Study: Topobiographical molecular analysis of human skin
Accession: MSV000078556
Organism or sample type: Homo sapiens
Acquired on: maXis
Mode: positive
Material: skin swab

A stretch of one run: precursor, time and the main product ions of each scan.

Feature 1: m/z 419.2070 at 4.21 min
m/z;int
111.0425;27.17
129.0530;10.82
201.1095;82.57
202.1114;17.68
273.1678;28.76
274.1686;14.51
291.1768;12.67
401.2157;100.00
402.2187;15.83
403.2235;11.61

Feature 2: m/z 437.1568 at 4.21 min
m/z;int
142.0759;15.20
201.1095;50.58
235.1313;21.04
273.1677;27.18
291.1693;13.74
377.1529;100.00
378.1597;24.55
401.2147;54.09
402.2124;29.52
435.2661;18.71

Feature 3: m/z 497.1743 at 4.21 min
m/z;int
259.0907;36.47
260.0945;16.66
261.1080;100.00
262.1113;33.01
263.1146;12.26
267.1937;10.06
335.1820;8.49
437.1778;18.87
438.1841;16.04
479.1002;9.75

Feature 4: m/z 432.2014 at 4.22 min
m/z;int
129.0668;10.21
175.1071;12.24
209.1231;10.21
227.1223;9.52
235.1297;100.00
236.1326;19.38
265.0952;10.21
295.1519;44.90
296.1572;13.61
395.2758;12.93

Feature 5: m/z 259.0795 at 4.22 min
m/z;int
105.0335;81.51
120.0921;88.92
132.0815;81.51
138.0587;81.51
141.0918;85.18
157.0530;92.59
163.0735;85.18
185.0578;100.00
187.0713;81.51
189.0768;85.18

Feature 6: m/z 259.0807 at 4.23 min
m/z;int
109.0630;29.64
126.0981;32.10
137.0547;49.37
152.0554;29.64
164.0768;100.00
175.0782;34.58
196.0733;33.35
197.0087;41.99
217.0779;35.80
223.1245;30.87

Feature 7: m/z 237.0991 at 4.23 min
m/z;int
96.0489;6.67
97.0622;9.23
105.0318;47.68
115.0743;21.79
117.0891;6.92
119.0702;6.67
163.0719;100.00
164.0764;9.48
208.1295;6.15
218.9214;7.18

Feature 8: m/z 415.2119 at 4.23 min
m/z;int
105.0334;30.09
153.0903;28.33
171.0976;49.55
189.1108;77.00
227.1264;100.00
245.1312;31.84
261.1070;46.89
262.1140;30.96
285.1586;25.67
397.2202;76.09

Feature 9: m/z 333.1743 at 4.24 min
m/z;int
105.0311;30.93
149.0570;100.00
150.0617;12.05
176.8954;9.77
177.0851;57.96
251.1919;8.80
274.0751;9.12
323.1242;9.12
331.1176;9.77
331.1812;14.98

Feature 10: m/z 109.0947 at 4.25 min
m/z;int
105.0700;41.29
107.0830;100.00

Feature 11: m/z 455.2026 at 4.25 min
m/z;int
153.0819;74.19
168.9998;77.42
179.1449;77.42
211.0894;100.00
213.1124;77.42
251.0466;83.87
262.1093;87.10
308.0720;77.42
369.7235;77.42
436.7328;80.65

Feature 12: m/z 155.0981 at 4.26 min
m/z;int
93.0659;3.56
95.0463;3.42
98.0663;3.56
99.0423;9.04
106.9895;6.30
109.0991;100.00
110.1041;12.46
119.0797;5.48
120.0856;4.25
137.0945;24.79

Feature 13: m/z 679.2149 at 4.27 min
m/z;int
163.0771;6.12
199.0972;5.74
317.8815;6.31
321.9389;5.55
337.1027;50.10
338.1042;11.28
339.1074;8.22
365.1330;100.00
366.1353;15.67
611.3418;5.55

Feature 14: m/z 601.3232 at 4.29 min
m/z;int
107.0483;61.13
108.0516;17.65
133.0614;13.07
147.0800;14.71
189.1228;18.30
261.1070;49.34
283.1679;77.44
284.1667;14.05
365.1322;100.00
366.1337;24.18

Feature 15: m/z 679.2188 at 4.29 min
m/z;int
184.0775;7.75
313.0298;8.27
337.1025;85.55
338.1028;11.37
355.2234;6.98
365.1331;100.00
366.1353;26.37
367.1389;7.23
471.1850;13.70
472.1803;7.50

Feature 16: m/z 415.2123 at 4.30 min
m/z;int
97.1020;13.92
125.0930;32.98
171.0987;42.51
189.1090;46.54
227.1266;100.00
228.1277;13.56
235.1317;26.01
261.1078;31.51
397.2194;38.84
401.2198;13.18

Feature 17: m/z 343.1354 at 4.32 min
m/z;int
105.0317;44.78
106.0342;16.09
153.1189;6.70
163.0729;100.00
164.0763;9.11
165.0823;7.24
181.0821;6.70
201.0742;6.97
237.0987;7.24
251.1537;8.04

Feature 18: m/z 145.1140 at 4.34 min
m/z;int
101.0558;13.21
103.0735;100.00
109.0993;39.63
115.0731;27.05
117.0902;84.31
122.0171;12.58
125.0955;12.58
127.1079;14.47
129.0646;13.83
136.1012;14.47

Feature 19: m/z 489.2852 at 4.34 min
m/z;int
183.0643;24.90
191.1054;18.68
227.1276;18.68
237.0974;35.69
328.1868;21.17
345.1950;45.24
363.1997;100.00
364.2056;18.26
453.2426;23.24
471.2565;32.37

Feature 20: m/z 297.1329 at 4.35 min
m/z;int
107.0478;100.00
108.0505;23.66
133.0620;23.66
135.1157;5.96
177.0888;8.55
237.0988;5.96
252.1252;5.96
274.1214;6.76
276.0835;8.15
295.1913;6.36

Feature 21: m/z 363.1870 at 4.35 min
m/z;int
105.0320;45.16
106.0356;49.44
163.0749;100.00
164.0782;88.13
219.0890;45.16
277.2100;31.17
309.2003;41.91
345.1916;35.48
347.1942;53.75
361.1998;36.54

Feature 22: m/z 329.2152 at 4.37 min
m/z;int
105.0323;24.44
109.0980;11.39
139.1093;14.44
149.0575;100.00
157.1205;28.05
173.1140;14.17
193.1214;16.39
275.1950;13.61
293.2105;59.18
311.2198;18.05

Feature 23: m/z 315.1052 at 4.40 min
m/z;int
105.0312;38.87
107.0844;10.60
128.0300;9.24
149.0573;100.00
150.0623;20.65
177.0896;11.96
223.1602;7.07
229.0826;7.07
249.2198;7.61
278.1752;11.96

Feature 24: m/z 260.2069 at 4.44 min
m/z;int
106.0848;100.00
107.0357;9.17
107.0876;18.33
156.1499;10.05
168.9895;9.61
182.0653;9.17
199.1679;27.08
200.1690;11.79
202.1244;9.17
223.1305;9.17

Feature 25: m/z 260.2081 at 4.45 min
m/z;int
106.0841;100.00
107.0884;13.38
115.0671;5.92
125.0910;5.48
153.0845;5.48
199.1671;73.49
200.1724;12.72
243.2114;8.33
258.0790;7.89
258.2451;7.02

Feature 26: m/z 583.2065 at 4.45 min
m/z;int
133.0682;64.28
135.0812;57.12
159.1142;71.44
161.1406;57.12
207.0267;64.28
322.1672;59.51
365.1299;100.00
523.2124;61.90
579.3491;66.67
581.3632;78.59

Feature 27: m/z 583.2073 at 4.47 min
m/z;int
129.0700;83.03
215.0353;58.51
267.1501;62.26
337.1058;100.00
407.0587;56.61
504.9230;56.61
580.3510;60.39
581.2139;56.61
581.2972;54.74
581.3619;77.36

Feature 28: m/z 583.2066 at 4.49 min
m/z;int
117.0690;52.80
155.1033;45.26
201.1278;75.43
261.1051;88.65
267.1543;100.00
281.1642;54.71
331.1830;47.16
377.1425;58.48
523.2123;92.46
581.3452;64.12

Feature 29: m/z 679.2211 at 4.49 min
m/z;int
168.0913;8.62
211.9879;8.33
294.1626;8.33
337.1014;66.94
338.1046;31.03
365.1323;100.00
366.1360;31.32
399.2013;10.92
426.2720;7.76
579.5215;7.76

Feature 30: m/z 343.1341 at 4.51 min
m/z;int
84.9152;7.71
92.0560;6.53
105.0325;72.41
146.0988;7.71
163.0730;100.00
164.0780;24.33
165.0865;7.12
169.0464;8.01
325.2400;6.82
341.2534;7.12

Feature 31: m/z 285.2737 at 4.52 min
m/z;int
105.0344;14.44
125.0910;11.76
160.9942;14.44
163.0796;13.90
187.1436;12.30
201.0517;12.30
240.2308;100.00
241.2355;22.46
248.2414;12.83
283.1010;12.83

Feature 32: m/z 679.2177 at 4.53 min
m/z;int
294.0466;7.84
337.1024;78.71
338.1053;30.81
365.1325;100.00
366.1331;34.18
367.1445;9.24
484.2491;7.56
488.5242;9.52
577.0496;8.40
677.3753;8.12

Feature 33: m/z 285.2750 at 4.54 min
m/z;int
109.1024;5.73
113.0597;3.58
117.0870;3.58
121.1007;3.58
133.1002;3.58
183.0725;3.58
183.1694;5.73
240.2299;100.00
240.2636;6.21
241.2334;18.61

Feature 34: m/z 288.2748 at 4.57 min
m/z;int
106.0837;38.45
113.0579;28.20
141.0509;20.50
153.0943;19.65
163.0694;24.78
218.1455;23.93
237.1030;25.64
241.2344;41.87
255.0473;20.50
286.2911;100.00

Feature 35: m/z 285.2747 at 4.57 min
m/z;int
111.0779;6.90
139.0838;7.46
200.1282;8.56
240.2295;100.00
241.2320;22.92
249.1444;6.63
254.1147;7.73
266.1365;6.63
268.2542;6.35
283.1480;6.90

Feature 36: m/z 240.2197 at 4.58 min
m/z;int
95.0849;16.08
101.0178;9.57
105.0318;55.17
106.0342;9.96
127.0689;9.19
163.0736;100.00
164.0738;13.03
166.0611;10.34
183.1752;14.56
208.0664;9.96

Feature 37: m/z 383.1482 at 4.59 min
m/z;int
93.0717;40.31
161.0977;40.31
171.1135;38.72
197.0797;46.78
262.1577;38.72
263.1243;40.31
323.1443;100.00
347.2236;58.06
360.2621;53.22
366.2301;40.31

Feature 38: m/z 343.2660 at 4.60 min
m/z;int
105.0321;9.83
106.0330;2.06
163.0735;28.47
164.0778;2.79
165.0761;2.19
240.2299;100.00
241.2322;19.12
242.2345;2.24

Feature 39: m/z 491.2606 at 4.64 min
m/z;int
101.0582;5.91
111.0429;18.51
129.0529;7.34
201.1091;24.60
273.1677;100.00
274.1706;16.96
401.2147;72.95
402.2195;22.92
473.2714;42.21
474.2757;9.55

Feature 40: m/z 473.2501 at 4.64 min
m/z;int
101.0572;23.93
111.0421;40.17
129.0523;18.92
201.1098;68.74
245.1323;27.04
261.1035;29.73
273.1679;19.31
401.2148;100.00
402.2149;39.38
453.2416;17.76

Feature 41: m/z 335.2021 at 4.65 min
m/z;int
149.0582;100.00
210.1594;52.38
218.0046;59.52
223.0918;52.38
261.0804;54.76
265.0563;59.52
313.1140;61.90
319.1978;61.90
333.1677;61.90
333.3246;85.71

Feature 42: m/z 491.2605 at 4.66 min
m/z;int
101.0589;9.38
111.0423;20.42
129.0511;5.98
201.1108;29.98
273.1670;100.00
274.1698;15.45
401.2144;83.25
402.2151;9.11
473.2713;49.68
474.2739;15.64

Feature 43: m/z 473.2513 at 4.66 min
m/z;int
111.0414;35.31
122.0676;23.54
201.1118;100.00
255.1563;39.52
261.1079;65.56
273.1621;34.46
325.1432;21.01
401.2124;65.56
402.2204;31.09
471.1632;24.38

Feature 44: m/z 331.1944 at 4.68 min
m/z;int
105.0322;10.10
148.8390;7.69
149.0576;100.00
150.0612;13.94
171.0988;15.38
189.1089;14.90
217.1454;6.73
278.2117;7.21
279.1937;15.15
313.2514;6.73

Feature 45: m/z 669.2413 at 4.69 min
m/z;int
95.0500;66.65
162.0960;74.32
171.1102;66.65
184.1152;69.21
275.0438;69.21
324.1820;100.00
577.6754;76.93
594.3372;69.21
667.2476;89.72
667.3221;97.39

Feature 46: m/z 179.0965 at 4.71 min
m/z;int
105.0321;36.49
123.0420;64.77
139.0162;15.09
148.0445;16.97
157.0306;15.09
158.9649;15.09
161.0945;100.00
162.0985;27.67
168.0629;15.09
177.0873;15.72

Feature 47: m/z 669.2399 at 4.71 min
m/z;int
129.0679;47.16
130.0716;50.92
141.0668;100.00
143.0812;90.57
169.0980;66.03
209.0455;67.93
224.0610;47.16
393.8684;50.92
529.2507;67.93
609.2438;50.92

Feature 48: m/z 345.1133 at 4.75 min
m/z;int
105.0312;32.46
163.0735;100.00
164.0753;18.55
177.0879;13.17
178.0954;6.31
202.0820;5.01
240.2306;18.18
249.1790;5.01
289.0869;4.64
291.1992;6.31

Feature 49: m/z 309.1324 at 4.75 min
m/z;int
107.0465;61.85
128.0609;72.20
133.0630;90.71
147.0404;100.00
161.0567;98.98
162.0649;96.93
179.0774;64.96
229.0819;67.01
235.0714;74.25
277.1207;72.20

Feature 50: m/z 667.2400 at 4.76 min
m/z;int
169.0961;18.13
185.0877;8.48
239.0621;8.48
288.1637;9.65
345.1294;100.00
346.1334;29.83
467.2144;12.57
499.3010;9.06
527.2435;17.83
587.2651;9.65

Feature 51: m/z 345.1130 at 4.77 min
m/z;int
105.0316;25.05
106.0352;7.81
163.0738;100.00
164.0758;12.24
177.0916;4.66
223.0949;4.54
240.2294;11.07
254.2468;6.41
277.0787;4.31
343.2963;5.48

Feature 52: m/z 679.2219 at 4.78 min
m/z;int
335.2169;6.51
337.1026;74.17
338.1019;11.58
365.1323;100.00
366.1377;29.66
367.1336;7.93
438.4757;5.69
540.0660;5.08
627.0714;5.49
677.4028;8.94

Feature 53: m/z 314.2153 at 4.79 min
m/z;int
94.0737;7.91
105.0323;42.09
117.0699;8.54
149.0583;100.00
150.0580;12.02
177.0896;10.44
185.1094;7.91
229.1037;8.23
279.1909;12.02
297.1458;11.40

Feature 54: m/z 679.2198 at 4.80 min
m/z;int
255.0824;5.81
329.1672;4.72
335.1823;5.26
335.2147;11.80
337.1026;58.98
338.1056;13.98
339.0846;5.26
354.0927;4.90
365.1331;100.00
366.1340;22.14

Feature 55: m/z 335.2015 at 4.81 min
m/z;int
125.1311;24.72
149.0569;100.00
150.0611;62.37
163.0085;25.89
186.0383;30.60
203.1327;28.24
279.2264;27.07
298.2447;25.89
304.1380;35.29
333.1987;56.49

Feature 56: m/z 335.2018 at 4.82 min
m/z;int
105.0297;60.93
126.0936;41.36
149.0560;60.93
150.0618;98.83
151.0617;47.12
155.1156;34.46
220.9499;37.93
282.1283;32.17
315.1895;29.88
333.2025;100.00

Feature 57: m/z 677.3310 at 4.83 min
m/z;int
105.0343;7.40
288.2882;7.65
321.1366;7.14
335.2163;50.49
337.1028;57.42
337.2285;10.21
338.1036;11.99
365.1329;100.00
366.1386;24.49
367.1666;8.42

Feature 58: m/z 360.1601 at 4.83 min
m/z;int
99.0433;8.44
105.0325;69.14
116.0575;9.74
135.1171;8.44
161.0925;8.12
163.0728;100.00
164.0753;17.21
169.1031;7.79
319.6703;9.74
339.6813;9.09

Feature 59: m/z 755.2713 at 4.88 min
m/z;int
91.0516;66.69
105.0681;64.93
129.0702;75.43
153.0655;82.49
195.1105;56.15
254.1605;70.18
365.0973;56.15
365.1376;100.00
415.2286;63.17
575.2250;57.92

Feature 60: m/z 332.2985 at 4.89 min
m/z;int
105.0320;22.74
131.1054;4.71
149.0586;100.00
155.1034;8.83
179.0013;4.51
203.1262;4.90
264.1154;5.88
267.2231;4.51
271.8286;4.71
279.2270;8.43
